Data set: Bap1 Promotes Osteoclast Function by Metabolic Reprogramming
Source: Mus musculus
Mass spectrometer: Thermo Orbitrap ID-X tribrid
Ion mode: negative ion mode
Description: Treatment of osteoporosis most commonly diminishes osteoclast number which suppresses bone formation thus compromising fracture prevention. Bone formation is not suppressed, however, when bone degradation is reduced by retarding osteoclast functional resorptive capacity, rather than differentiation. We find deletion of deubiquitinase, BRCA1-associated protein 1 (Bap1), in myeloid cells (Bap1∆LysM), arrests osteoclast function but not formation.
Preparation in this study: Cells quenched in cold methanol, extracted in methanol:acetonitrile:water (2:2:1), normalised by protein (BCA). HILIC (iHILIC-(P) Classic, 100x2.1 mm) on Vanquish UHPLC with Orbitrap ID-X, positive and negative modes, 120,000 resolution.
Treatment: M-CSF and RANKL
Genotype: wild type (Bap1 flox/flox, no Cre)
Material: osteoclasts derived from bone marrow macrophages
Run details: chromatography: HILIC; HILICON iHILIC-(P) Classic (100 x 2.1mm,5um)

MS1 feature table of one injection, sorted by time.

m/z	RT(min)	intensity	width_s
694.253	5.90	9.4e3	8
146.052	5.90	8.0e3	12
568.218	5.90	7.1e3	8
89.038	5.90	5.7e3	10
796.362	5.90	5.6e3	7
543.289	5.90	3.0e3	19
261.132	5.93	5.9e4	8
665.283	5.93	2.3e4	8
131.059	5.93	2.1e4	10
665.290	5.93	2.1e4	7
173.496	5.93	1.9e4	27
408.185	5.93	1.6e4	8
649.307	5.93	1.4e4	7
381.110	5.93	1.2e4	10
96.977	5.93	1.2e4	35
130.066	5.93	1.2e4	10
93.046	5.93	1.0e4	15
167.011	5.93	1.0e4	8
791.325	5.93	9.3e3	7
283.114	5.93	9.2e3	8
633.090	5.93	8.9e3	10
130.067	5.93	6.7e3	5
525.266	5.93	5.3e3	12
294.070	5.93	3.4e3	10
130.069	5.93	2.5e3	9
365.115	5.96	5.8e4	9
112.052	5.96	5.4e4	9
316.117	5.96	4.9e4	10
226.049	5.96	2.8e4	10
181.027	5.96	2.6e4	10
302.101	5.96	2.5e4	10
316.040	5.96	1.8e4	8
459.257	5.96	1.8e4	12
116.072	5.96	1.7e4	45
241.072	5.96	1.6e4	9
239.082	5.96	1.5e4	7
359.205	5.96	1.1e4	19
292.073	5.96	1.0e4	10
110.008	5.96	9.8e3	9
125.001	5.96	9.8e3	10
627.254	5.96	8.7e3	7
442.126	5.96	8.6e3	7
82.041	5.96	8.5e3	59
411.165	5.96	8.4e3	10
513.199	5.96	7.8e3	9
231.062	5.96	4.8e3	9
157.087	5.96	4.0e3	55
69.009	5.96	4.0e3	22
153.031	5.96	2.6e3	17
174.040	5.99	3.8e4	5
299.102	5.99	3.3e4	9
323.029	5.99	1.2e4	9
261.073	5.99	1.1e4	9
274.105	5.99	8.8e3	10
130.059	5.99	7.4e3	7
228.064	5.99	7.1e3	9
152.044	5.99	6.7e3	14
90.010	5.99	6.7e3	64
110.072	5.99	6.2e3	14
460.252	5.99	5.0e3	14
118.041	5.99	5.0e3	36
156.066	5.99	4.4e3	45
276.139	5.99	3.9e3	7
214.045	5.99	3.0e3	12
341.150	5.99	2.8e3	9
111.045	5.99	2.1e3	24
112.986	6.02	5.6e4	29
96.970	6.02	4.3e4	9
331.199	6.02	1.7e4	10
336.168	6.02	1.0e4	9
245.087	6.02	7.9e3	7
313.188	6.02	6.9e3	9
267.073	6.02	6.2e3	9
558.325	6.02	6.2e3	12
485.273	6.02	4.6e3	15
390.182	6.02	4.2e3	7
159.066	6.02	3.5e3	29
192.988	6.02	3.0e3	9
471.268	6.02	2.7e3	26
148.044	6.02	2.1e3	38
386.215	6.02	2.0e3	31
130.051	6.04	1.8e4	7
372.225	6.04	1.6e4	12
412.256	6.04	7.0e3	9
243.099	6.04	5.1e3	7
461.219	6.04	4.9e3	12
191.997	6.04	4.1e3	10
178.018	6.04	4.0e3	12
205.160	6.04	3.0e3	9
103.015	6.04	2.3e3	33
389.133	6.07	3.5e4	7
568.308	6.07	2.7e4	7
247.094	6.07	2.7e4	16
308.161	6.07	2.3e4	9
409.209	6.07	1.6e4	10
114.020	6.07	1.4e4	7
409.232	6.07	1.3e4	12
630.319	6.07	1.1e4	10
402.164	6.07	8.7e3	7
73.029	6.07	8.2e3	19
